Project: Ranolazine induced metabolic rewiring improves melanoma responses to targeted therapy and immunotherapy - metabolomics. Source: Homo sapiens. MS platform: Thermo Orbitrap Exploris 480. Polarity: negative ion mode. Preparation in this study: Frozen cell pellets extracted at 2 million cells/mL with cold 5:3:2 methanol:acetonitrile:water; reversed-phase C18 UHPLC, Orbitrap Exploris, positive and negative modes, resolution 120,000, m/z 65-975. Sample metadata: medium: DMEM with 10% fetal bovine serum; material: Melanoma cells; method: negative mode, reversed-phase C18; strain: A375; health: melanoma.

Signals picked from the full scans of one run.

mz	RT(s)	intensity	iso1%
97.328	150	1.1e5	-
512.290	150	7.0e4	-
160.911	150	6.9e4	-
138.020	150	5.9e4	-
538.377	150	5.5e4	-
269.212	150	4.6e5	20
795.518	150	3.3e5	54
225.186	150	3.0e5	-
369.301	150	2.5e5	29
341.270	150	1.7e5	-
767.487	150	1.3e5	-
137.987	150	1.2e5	-
555.482	150	1.0e5	-
299.202	150	9.1e4	-
673.481	150	8.2e4	-
99.009	150	6.3e4	-
287.994	150	5.6e4	-
95.280	150	4.9e5	-
845.517	150	3.4e5	51
99.926	150	2.4e5	-
95.392	150	2.1e5	-
196.029	150	1.3e5	-
134.865	150	9.5e4	-
78.919	150	8.6e4	-
229.916	150	6.5e4	-
107.923	150	6.3e4	-
207.106	150	5.6e4	-
396.278	150	5.1e4	-
392.284	150	2.2e5	-
261.134	150	2.1e5	-
429.286	150	1.2e5	-
219.175	150	1.0e5	-
123.902	151	1.4e5	-
259.013	151	8.0e4	-
98.394	151	2.3e5	-
168.989	151	1.0e5	-
279.127	151	7.7e4	-
896.538	151	6.8e4	-
213.150	151	6.0e4	-
759.508	151	5.2e4	-
241.072	151	5.0e4	-
200.986	151	1.4e5	-
298.156	151	1.3e5	-
220.886	151	1.1e5	-
865.572	151	6.3e4	-
84.009	151	6.2e4	-
93.824	151	5.5e4	-
457.226	151	5.1e4	-
951.522	151	1.1e5	-
186.114	151	7.5e4	-
821.534	152	4.7e5	44
271.228	152	3.4e5	19
214.189	152	1.9e5	-
965.537	152	1.4e5	-
97.328	152	1.1e5	-
327.180	152	1.1e5	-
390.276	152	7.0e4	-
218.852	152	5.4e4	-
247.119	152	1.2e5	-
313.165	152	1.0e5	-
343.177	152	5.7e4	-
631.513	152	1.5e5	-
437.291	153	3.2e5	-
632.516	153	1.1e5	-
117.056	153	7.6e4	-
327.254	153	6.9e4	-
966.541	153	6.2e4	-
243.160	153	5.1e4	-
429.213	153	5.3e5	28
423.275	153	3.5e5	-
173.046	153	3.0e5	-
239.060	153	2.5e5	-
413.247	153	2.1e5	-
245.103	153	1.6e5	-
415.243	153	1.1e5	-
223.028	153	9.8e4	-
257.140	153	6.6e4	-
227.400	153	4.5e5	-
564.344	153	3.7e5	36
194.049	153	2.2e5	-
397.332	153	7.4e4	-
251.202	153	7.3e4	-
271.119	153	5.7e4	-
387.275	153	5.7e4	-
243.124	153	5.3e4	-
441.263	153	3.3e5	27
613.560	153	2.1e5	60
586.531	153	1.1e5	-
585.511	153	1.1e5	-
628.542	153	9.9e4	-
557.479	153	8.9e4	-
103.004	153	8.8e4	-
101.061	153	8.7e4	-
90.315	153	7.9e4	-
126.965	153	7.8e4	-
352.201	153	7.5e4	-
446.170	153	7.4e4	-
277.184	153	7.1e4	-
221.082	153	6.3e4	-
557.497	153	5.6e4	-
241.108	153	5.1e4	-
255.088	153	4.9e4	-
543.482	154	5.3e5	42
665.440	154	3.7e5	31
512.362	154	3.0e5	-
515.432	154	2.6e5	-
461.203	154	1.7e5	-
627.539	154	1.2e5	-
745.503	154	9.8e4	-
461.348	154	8.2e4	-
131.990	154	7.4e4	-
231.087	154	6.4e4	-
821.647	154	6.0e4	-
585.362	154	5.9e4	-
330.292	154	5.6e4	-
510.263	154	5.2e4	-
285.244	154	1.3e5	-
383.317	154	1.1e5	-
201.077	154	9.5e4	-
133.992	154	9.2e4	-
381.260	154	8.8e4	-
233.103	154	8.7e4	-
311.259	154	7.5e4	-
273.134	154	7.5e4	-
621.459	154	7.4e4	-
315.145	154	7.1e4	-
299.149	154	6.1e4	-
215.056	154	5.0e4	-
227.401	154	3.4e5	-
896.538	154	1.2e5	-
419.320	154	8.7e4	-
339.290	154	3.3e5	-
455.277	154	6.8e4	-
93.001	154	6.5e4	-
99.009	154	6.1e4	-
501.434	154	5.5e4	-
187.098	155	1.7e5	-
196.028	155	1.0e5	-
142.020	155	5.2e4	-
366.217	155	1.1e5	-
417.286	155	1.1e5	-
409.262	155	5.9e4	-
407.257	155	7.2e4	-
243.087	155	5.8e4	-
655.422	155	5.1e4	-
299.186	155	5.0e4	-
277.217	156	2.5e5	31
132.868	156	1.3e5	-
413.291	156	1.3e5	-
75.009	156	1.0e5	-
185.118	156	8.2e4	-
399.275	156	8.2e4	-
119.035	156	6.1e4	-
451.325	156	5.3e4	-
717.471	156	3.7e5	-
691.456	156	3.2e5	49
895.534	156	2.5e5	-
585.528	156	2.5e5	-
594.376	156	1.9e5	-
375.309	156	1.8e5	-
248.080	156	1.6e5	-
97.328	156	1.3e5	-
393.296	156	1.1e5	-
680.478	156	9.6e4	-
430.215	156	9.6e4	-
103.040	156	8.9e4	-
344.271	156	8.3e4	-
342.173	156	7.7e4	-
93.824	156	7.4e4	-
677.449	156	6.9e4	-
512.290	156	6.5e4	-
82.954	156	6.2e4	-
291.200	156	6.0e4	-
369.259	156	5.8e4	-
429.286	156	5.2e4	-
330.292	156	5.1e4	-
92.614	156	3.0e5	-
221.121	156	2.5e5	-
771.518	156	2.1e5	45
669.299	156	2.0e5	67
251.202	156	1.4e5	-
92.725	156	1.4e5	-
137.892	156	1.3e5	-
122.976	156	1.2e5	-
135.971	156	1.1e5	-
126.905	156	1.1e5	-
693.086	156	1.0e5	-
171.067	156	1.0e5	-
309.174	156	9.3e4	-
91.004	156	8.8e4	-
179.056	156	7.7e4	-
121.944	156	7.3e4	-
913.581	156	7.2e4	-
378.301	156	7.1e4	-
111.000	156	7.1e4	-
89.723	156	6.7e4	-
218.852	156	6.5e4	-
104.954	156	6.4e4	-
219.087	156	5.7e4	-
87.009	157	3.8e5	-
257.140	157	9.4e4	-
915.521	157	9.2e4	-
73.030	157	9.0e4	-
793.502	157	9.0e4	-
185.082	157	8.1e4	-
273.098	157	7.1e4	-
593.390	157	6.9e4	-
495.318	157	5.8e4	-
779.516	157	5.3e4	-
417.312	157	5.3e4	-
106.041	157	5.1e5	-
657.529	157	4.0e5	52
171.103	157	3.0e5	-
363.210	157	1.3e5	-
409.236	157	1.2e5	-
735.506	157	1.1e5	-
395.221	157	6.8e4	-
132.923	157	5.2e4	-
355.285	157	1.6e5	-
248.582	157	6.3e4	-
125.900	157	5.7e4	-
85.029	157	5.5e4	-
239.202	157	2.0e5	-
283.228	157	1.7e5	-
718.475	157	1.6e5	-
569.497	157	1.0e5	-
933.444	157	9.2e4	-
443.302	157	8.9e4	-
368.266	158	3.3e5	-
155.002	158	3.0e5	-
935.566	158	5.8e4	-
242.176	158	4.9e4	-
298.247	158	7.1e4	-
401.141	158	5.7e4	-
445.336	158	5.3e4	-
299.259	158	2.9e5	-
591.321	158	5.5e4	-
473.403	158	5.4e4	-
372.294	158	4.9e4	-
549.290	159	7.0e4	-
404.292	159	6.6e4	-
138.020	159	5.2e4	-
273.098	159	5.0e4	-
485.271	159	1.2e5	-
449.328	159	6.9e4	-
149.995	159	6.4e4	-
115.076	159	4.8e4	-
743.487	160	3.1e5	48
95.504	160	2.5e5	-
367.270	160	9.1e4	-
241.996	160	8.6e4	-
389.335	160	7.9e4	-
571.513	160	7.0e4	-
959.460	160	6.9e4	-
487.268	160	6.5e4	-
446.171	160	5.9e4	-
82.954	160	5.4e4	-
833.492	160	5.0e4	-
249.153	160	5.0e4	-
95.616	160	9.8e4	-
469.293	160	7.3e4	-
229.067	160	5.9e4	-
104.954	160	5.1e4	-
134.897	160	4.9e4	-
99.020	160	6.3e4	-
348.247	160	5.0e4	-
459.351	160	5.0e4	-
87.009	161	4.1e5	-
539.326	161	5.9e4	-
80.975	161	5.0e4	-
299.150	161	4.8e4	-
398.328	161	1.2e5	-
412.343	161	1.2e5	-
285.244	161	1.1e5	-
221.082	161	6.8e4	-
417.304	161	6.6e4	-
241.108	161	6.0e4	-
159.939	161	4.1e5	-
388.298	161	8.3e4	-
84.009	161	7.3e4	-
115.921	161	5.8e4	-
162.982	161	5.7e4	-
207.051	161	4.9e4	-
351.231	162	6.1e5	16
449.312	162	2.0e5	25
463.328	162	1.7e5	49
439.283	162	1.7e5	-
543.463	162	1.5e5	-
96.838	162	1.0e5	-
450.297	162	7.4e4	-
271.228	162	7.1e4	-
287.114	162	6.7e4	-
369.268	162	6.4e4	-
279.127	162	5.9e4	-
512.290	162	5.5e4	-
701.594	162	5.1e5	49
309.205	162	4.0e5	25
323.190	162	3.3e5	-
635.475	162	2.8e5	30
585.510	162	2.5e5	46
711.506	162	2.5e5	34
160.936	162	2.3e5	-
295.189	162	2.2e5	-
899.556	162	2.2e5	-
341.207	162	1.1e5	-
779.571	162	9.7e4	46
285.160	162	8.9e4	-
543.318	162	7.8e4	-
273.207	162	7.2e4	-
325.275	162	6.7e4	-
96.949	162	6.5e4	-
393.286	162	6.0e4	-
385.236	163	2.3e5	-
777.625	163	1.8e5	59
159.942	163	9.1e4	-
388.211	163	8.6e4	-
585.363	163	8.6e4	-
312.179	163	7.7e4	-
339.209	163	2.6e5	-
371.220	163	2.6e5	-
299.259	163	2.2e5	-
399.221	163	2.1e5	-
443.151	163	6.8e4	-
70.392	163	6.7e4	-
145.051	163	5.3e4	-
126.965	163	8.1e4	-
538.377	163	5.1e4	-
161.914	163	3.4e5	-
452.295	163	5.4e4	-
134.897	163	5.2e4	-
404.310	164	4.1e5	-
741.332	164	9.5e4	-
703.600	164	7.0e4	-
306.135	164	7.0e4	-
144.923	164	6.5e4	-
241.996	164	6.4e4	-
93.824	164	6.2e4	-
100.004	164	5.9e4	-
443.301	164	5.4e4	-
510.365	164	6.6e5	-
898.553	164	5.9e5	-
819.518	164	2.0e5	-
823.550	164	1.6e5	42
669.401	164	1.5e5	52
397.236	164	1.1e5	-
793.503	164	1.1e5	-
256.846	164	9.1e4	-
836.534	164	8.2e4	-
680.478	164	8.2e4	54
737.522	164	7.5e4	-
686.391	164	7.2e4	-
425.237	164	5.9e4	-
243.124	164	5.7e4	-
659.526	164	5.6e4	-
797.534	164	5.5e4	-
659.544	164	4.3e5	59
683.416	164	1.5e5	50
115.004	164	1.1e5	-
411.252	164	1.1e5	-
659.373	164	8.5e4	-
542.301	164	6.4e4	-
143.035	164	6.2e4	-
365.226	164	5.6e4	-
509.349	164	5.3e4	-
155.002	164	2.8e5	-
174.887	164	9.3e4	-
93.001	164	6.7e4	-
159.030	164	6.2e4	-
119.933	164	6.0e4	-
467.232	164	5.5e4	-
117.931	165	1.0e5	-
397.332	165	1.0e5	-
107.923	165	7.9e4	-
273.098	165	6.8e4	-
93.824	165	5.8e4	-
80.975	165	5.6e4	-
69.009	165	5.0e4	-
583.513	165	6.2e5	35
257.103	165	7.5e4	-
661.490	165	7.4e4	-
614.563	165	7.0e4	-
404.292	165	6.9e4	-
269.249	165	4.9e4	-
201.906	165	1.7e5	-
277.051	165	1.2e5	-
114.949	165	1.2e5	-
759.509	165	7.9e4	-
442.266	165	6.2e4	-
273.134	165	6.1e4	-
115.076	165	5.9e4	-
277.184	165	5.5e4	-
593.390	165	5.4e4	-
487.419	165	5.2e4	-
145.051	165	6.4e4	-
213.150	165	6.3e4	-
394.281	166	3.1e5	19
704.569	166	1.8e5	53
119.947	166	1.4e5	-
335.221	166	1.1e5	-
679.455	166	9.3e4	-
